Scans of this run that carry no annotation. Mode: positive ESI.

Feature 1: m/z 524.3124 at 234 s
127.007 26
128.009 2
145.019 23
185.078 9
186.085 3
263.106 7
281.118 7
291.103 5
309.114 9
403.234 6
421.245 83
422.248 26
423.245 7
437.241 3
480.321 100
481.324 37
482.321 9
524.310 3

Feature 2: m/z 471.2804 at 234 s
145.052 16
146.054 2
161.048 3
185.078 2
195.072 7
281.150 6
321.149 2
337.180 5
417.246 8
418.249 3
435.258 100
436.261 31
437.265 4
451.254 4
453.269 3
469.264 2
471.280 38

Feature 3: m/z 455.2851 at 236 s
109.073 1
127.007 2
145.052 14
146.053 2
169.054 2
181.056 2
184.052 2
185.078 3
186.085 1
195.075 1
196.079 1
227.136 3
239.138 3
249.125 1
257.149 49
258.154 12
265.155 6
266.156 1
281.190 1
293.196 1
299.159 1
329.174 3
417.248 1
435.258 11
436.259 4
437.267 2
453.267 5
455.285 100

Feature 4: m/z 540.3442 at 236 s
83.055 2
93.041 3
97.037 2
109.072 4
124.974 3
125.999 3
127.007 6
140.047 2
141.024 64
142.026 6
143.020 4
157.021 3
159.036 16
184.052 31
185.077 21
186.085 9
263.099 2
275.188 3
293.196 3
297.112 7
341.204 3
403.039 8
405.269 2
434.246 7
435.255 8
437.276 100
438.280 31
439.279 7
440.273 3
453.270 3
481.268 3
493.325 7
494.313 7
496.352 64
497.357 23
498.337 7

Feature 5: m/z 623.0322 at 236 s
289.930 6
331.941 9
351.951 5
393.962 16
413.969 9
415.964 9
455.982 14
475.990 20
477.984 32
540.003 86
541.008 10
558.013 24
623.032 100

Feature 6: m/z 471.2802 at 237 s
91.023 6
93.040 8
98.957 6
99.051 6
107.057 7
127.006 16
144.048 15
145.052 59
155.083 16
161.049 56
162.053 6
165.103 6
184.053 44
185.077 38
186.084 21
187.065 17
195.073 16
196.079 9
293.192 11
311.211 7
313.180 9
335.175 6
337.142 6
339.159 6
353.177 13
354.179 7
433.244 15
434.247 6
435.260 25
436.258 13
441.273 9
451.254 100
452.254 25
453.262 13
469.267 65
471.277 26

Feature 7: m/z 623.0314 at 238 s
289.931 6
331.943 11
351.951 8
393.963 14
413.968 10
415.967 12
455.982 15
457.977 4
475.990 14
477.986 31
540.004 83
541.009 10
558.013 31
623.032 100

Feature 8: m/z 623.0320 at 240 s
289.930 6
331.943 10
351.949 7
393.964 20
395.961 5
413.972 9
415.968 11
455.982 16
457.979 5
475.989 17
477.985 35
478.984 5
540.003 86
541.005 11
558.014 30
623.032 100

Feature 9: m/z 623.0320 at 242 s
289.931 5
311.934 4
331.945 7
351.950 7
352.936 4
393.963 16
395.960 4
413.971 7
415.965 11
455.983 15
457.976 6
475.988 14
477.985 31
540.003 83
541.007 9
558.014 22
623.031 100

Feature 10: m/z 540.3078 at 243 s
95.031 20
127.007 5
139.025 8
145.018 3
145.054 2
154.111 48
155.112 7
184.053 38
185.056 4
185.077 12
186.085 8
198.104 100
199.107 13
355.266 2
373.278 27
374.280 10
432.351 10
433.355 5
437.241 2
496.312 4
497.324 3
498.335 5
499.297 3
520.372 2
538.330 3
540.309 6

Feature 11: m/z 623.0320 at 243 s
184.053 5
331.941 9
351.949 7
353.944 4
373.956 4
393.961 15
413.970 10
415.965 9
455.980 11
475.989 14
477.985 29
478.985 5
540.003 85
541.003 11
558.016 31
623.031 100

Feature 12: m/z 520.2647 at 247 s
88.009 17
93.040 12
98.955 16
105.043 15
121.074 26
127.006 39
133.077 17
147.093 15
149.108 15
151.088 13
154.112 13
154.986 12
159.093 16
161.109 13
163.126 15
168.056 26
172.999 26
175.097 11
184.054 100
185.078 85
186.085 65
230.079 15
243.196 21
261.207 45
317.230 15
335.247 83
336.252 25
348.244 12
369.187 11
415.231 24
421.241 15
474.309 33
475.310 13
480.314 12
498.334 17
505.290 11

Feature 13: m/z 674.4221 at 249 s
125.999 3
127.006 3
185.078 100
186.083 20
187.075 4
229.071 10
230.078 21
231.081 3
612.419 4
630.430 25
631.434 12
632.434 3
674.422 20

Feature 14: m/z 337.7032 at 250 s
83.055 3
91.023 2
95.031 2
95.057 4
105.041 6
109.074 4
113.043 5
124.991 3
126.000 13
127.007 20
133.077 4
157.043 3
159.057 2
159.093 3
170.052 8
170.999 3
185.078 100
186.084 26
187.079 4
198.104 3
229.071 19
230.077 13
231.077 3
232.188 2
238.118 3
239.126 3
251.127 3
257.141 2
266.150 3
283.159 3
284.162 2
290.199 3
302.262 3
317.190 3
335.207 6
336.164 10

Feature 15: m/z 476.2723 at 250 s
86.066 9
91.025 6
93.040 12
95.056 15
107.057 14
109.075 7
119.059 9
121.074 7
127.006 10
131.059 8
132.077 11
133.077 7
135.090 11
145.076 10
147.093 9
149.109 9
161.109 7
163.125 11
165.010 10
173.111 10
175.124 7
182.037 58
184.054 9
185.077 14
186.085 12
243.196 13
261.206 26
304.250 26
305.256 8
317.236 13
318.241 7
335.247 100
336.250 30
383.201 10
401.215 8
442.265 7

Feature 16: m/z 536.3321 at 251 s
86.066 4
104.079 20
124.973 5
184.053 100
185.056 7
258.096 2
500.310 5
518.320 28
519.324 9

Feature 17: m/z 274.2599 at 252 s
70.032 4
85.070 1
88.046 6
89.050 1
102.063 5
106.058 8
107.061 1
212.219 2
230.231 4
256.247 18
257.253 3
274.259 100

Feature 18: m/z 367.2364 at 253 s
98.958 7
104.077 6
105.042 11
107.057 9
109.072 9
119.058 6
120.063 6
125.996 7
127.007 22
135.093 5
137.032 6
149.074 8
151.088 7
154.110 10
155.079 9
161.113 7
184.052 15
185.079 27
186.088 12
193.073 5
198.102 5
213.120 7
230.074 9
237.102 6
247.067 6
251.117 10
265.121 6
277.201 7
293.200 9
325.178 6
337.212 7
347.138 8
349.175 7
365.168 5
365.219 26
367.235 100

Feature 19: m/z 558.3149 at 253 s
86.066 3
104.078 24
127.007 4
145.052 2
146.957 22
154.110 2
184.052 9
185.076 18
186.085 4
230.078 2
230.234 3
335.248 6
336.250 2
373.225 8
375.240 23
376.247 5
421.250 3
437.207 3
455.217 4
459.353 2
471.224 4
473.243 8
481.231 3
481.855 4
486.270 3
487.814 3
497.223 12
498.221 5
499.239 100
500.244 24
501.249 4
516.318 5
517.328 3
556.303 4
556.349 2
558.314 21

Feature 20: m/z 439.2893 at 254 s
145.052 5
157.053 3
227.137 75
228.140 13
437.273 10
439.289 100

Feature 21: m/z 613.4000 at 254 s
93.040 2
95.057 3
109.072 2
133.075 3
144.044 2
145.052 57
145.076 2
146.055 6
157.053 3
171.071 3
173.111 2
183.073 4
185.077 4
185.111 2
211.105 5
237.121 8
238.126 3
389.215 3
469.277 3
577.372 3
578.375 2
595.388 80
596.392 36
597.396 6
613.399 100

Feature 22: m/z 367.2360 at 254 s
86.063 3
91.024 4
93.038 4
95.031 6
105.004 6
105.041 14
120.053 6
123.090 3
127.005 8
133.075 9
136.910 4
145.051 4
145.078 3
147.091 3
170.052 4
184.055 5
185.075 13
186.083 5
192.040 4
194.092 4
200.982 4
208.093 3
224.088 4
231.096 3
235.116 3
251.105 4
259.054 3
269.115 3
271.101 3
319.190 4
333.164 4
344.253 3
349.173 4
351.177 6
365.223 18
367.235 100

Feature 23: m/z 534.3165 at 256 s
86.066 4
104.079 25
124.974 4
184.053 100
185.056 6
258.095 3
500.310 4
518.321 26
519.323 5
534.316 7

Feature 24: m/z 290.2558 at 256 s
77.007 3
81.039 8
88.046 11
93.041 6
95.020 4
103.025 4
104.079 6
105.014 5
105.041 3
107.024 3
107.055 5
118.056 4
124.974 6
133.045 4
133.079 4
144.057 56
145.058 4
148.988 4
151.089 9
155.037 3
172.931 5
175.089 3
177.045 5
177.069 4
180.938 6
184.053 21
185.078 3
198.948 5
210.946 3
213.032 3
242.231 100
243.233 12
259.050 3
269.070 3
272.243 4
290.254 40

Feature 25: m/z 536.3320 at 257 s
86.066 4
104.079 17
124.974 4
184.053 100
185.056 7
471.177 2
518.321 12
519.324 4
534.317 5

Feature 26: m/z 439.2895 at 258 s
137.071 2
145.052 4
157.054 1
281.151 4
299.163 50
300.166 12
439.290 100

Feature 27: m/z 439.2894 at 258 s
136.088 1
137.071 4
145.052 8
157.053 1
281.151 5
282.156 1
299.163 61
300.166 15
301.169 1
439.289 100

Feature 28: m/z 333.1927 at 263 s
67.022 6
91.024 14
93.042 6
94.043 6
95.056 15
99.052 6
107.057 12
109.072 8
110.947 5
119.058 14
121.039 8
121.074 10
123.058 6
124.991 8
126.000 12
127.006 28
133.078 11
135.091 15
147.093 8
170.050 9
173.112 10
184.053 7
185.077 93
186.084 26
197.082 6
217.097 5
223.149 5
229.070 12
230.078 9
231.081 9
252.137 7
275.105 6
317.198 16
331.148 7
331.216 8
333.192 100

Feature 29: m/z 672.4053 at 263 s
125.998 2
127.007 3
185.078 100
186.083 23
187.075 5
229.071 8
230.078 29
231.081 3
558.385 4
576.396 5
594.408 2
610.404 3
620.388 2
628.415 24
629.417 11
630.423 6
631.425 2
672.406 18

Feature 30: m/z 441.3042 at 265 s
105.043 2
127.007 2
128.024 3
139.086 2
145.052 100
146.055 13
157.053 4
241.154 98
242.157 20
261.207 2
279.219 3
423.292 2
439.287 4
441.305 24

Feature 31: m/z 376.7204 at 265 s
67.022 12
95.058 19
109.072 14
123.055 10
123.086 14
125.998 12
127.008 28
133.077 13
135.094 16
145.075 12
154.112 32
163.089 11
171.001 13
184.057 11
185.079 100
186.085 73
209.109 12
225.063 11
233.169 10
236.100 11
237.144 11
238.118 11
249.122 13
259.125 12
290.200 12
292.189 41
292.226 11
293.166 11
302.170 24
307.191 12
308.203 31
335.188 13
337.189 12
374.254 13
374.279 18
375.200 13

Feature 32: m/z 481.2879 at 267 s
81.038 1
93.040 1
95.031 1
95.056 1
105.041 1
109.075 1
113.043 1
119.059 1
127.006 2
131.059 1
135.091 1
154.111 1
165.104 1
184.052 1
185.077 3
186.085 2
198.101 1
230.081 1
275.185 1
277.203 1
301.126 1
369.187 1
405.266 1
461.288 1
464.342 1
465.344 1
479.271 1
481.288 100

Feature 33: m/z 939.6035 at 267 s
479.270 2
481.288 100
482.291 31
483.303 56
484.306 12

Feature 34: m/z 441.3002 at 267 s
93.039 6
107.058 6
109.074 6
127.006 15
135.091 8
145.052 100
146.056 13
151.090 5
153.107 7
154.111 6
155.063 5
157.053 8
184.053 11
185.076 10
186.085 10
187.090 5
230.080 5
241.152 28
242.159 6
253.154 8
255.170 5
267.173 6
277.203 11
281.156 6
295.214 8
299.162 8
313.185 13
314.182 8
351.174 12
369.186 5
392.310 10
407.226 5
421.279 5
438.279 5
439.288 97
441.299 23

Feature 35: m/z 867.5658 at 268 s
184.053 27
185.057 3
335.214 3
407.228 6
409.249 100
410.252 21
411.251 3
483.304 16
484.310 2
534.326 2
824.574 2
847.557 2
864.565 4
865.556 3

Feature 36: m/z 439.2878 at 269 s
95.056 7
105.041 11
107.057 10
119.058 11
124.011 16
127.006 13
135.093 10
145.052 100
146.055 16
154.110 9
157.053 10
161.109 8
165.104 7
173.111 8
175.127 7
184.055 11
185.077 21
186.084 11
211.045 11
229.058 13
230.082 8
231.072 8
249.203 8
255.172 7
261.207 8
277.201 9
299.163 15
323.180 8
351.173 21
369.186 26
405.268 8
407.278 7
421.280 8
423.281 7
437.249 28
439.285 77

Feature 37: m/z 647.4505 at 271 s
184.054 4
186.085 4
333.195 10
334.198 3
335.208 100
336.212 26
337.223 7

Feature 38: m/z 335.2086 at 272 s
81.040 4
85.976 2
86.065 2
91.025 2
105.042 4
109.073 4
119.058 2
125.999 5
127.005 7
133.078 3
139.084 2
144.054 2
160.063 2
160.089 2
163.090 2
182.080 2
184.050 2
185.078 5
186.084 5
188.088 2
189.142 2
192.124 2
213.144 2
217.060 2
225.089 4
230.072 2
241.055 2
247.070 2
251.085 2
302.259 3
317.192 3
333.191 14
335.209 100

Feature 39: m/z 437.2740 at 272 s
99.052 4
105.041 8
119.060 4
121.075 3
127.006 4
128.025 4
137.070 3
139.088 3
141.066 4
145.052 92
146.054 6
151.088 100
152.092 11
154.111 2
161.074 6
165.106 3
177.106 12
178.111 3
184.052 3
185.079 3
186.086 2
187.090 2
233.208 3
247.189 3
257.174 3
269.186 77
270.191 3
275.186 7
293.198 63
294.200 13
295.208 2
299.164 6
351.174 5
369.185 3
371.199 3
421.278 8

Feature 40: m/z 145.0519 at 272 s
77.007 5
101.008 3
128.023 100
129.023 28
130.024 3
145.052 31

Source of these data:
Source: Leucopaxillus albissimus
MS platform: impact HD
Study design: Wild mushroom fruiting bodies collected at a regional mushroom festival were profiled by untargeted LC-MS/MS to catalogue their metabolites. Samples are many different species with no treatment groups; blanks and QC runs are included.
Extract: methanol
Material: mushroom fruiting body tissue
Setting: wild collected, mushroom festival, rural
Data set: Mount Pisgah Mushrooms 2019 Samples
Repository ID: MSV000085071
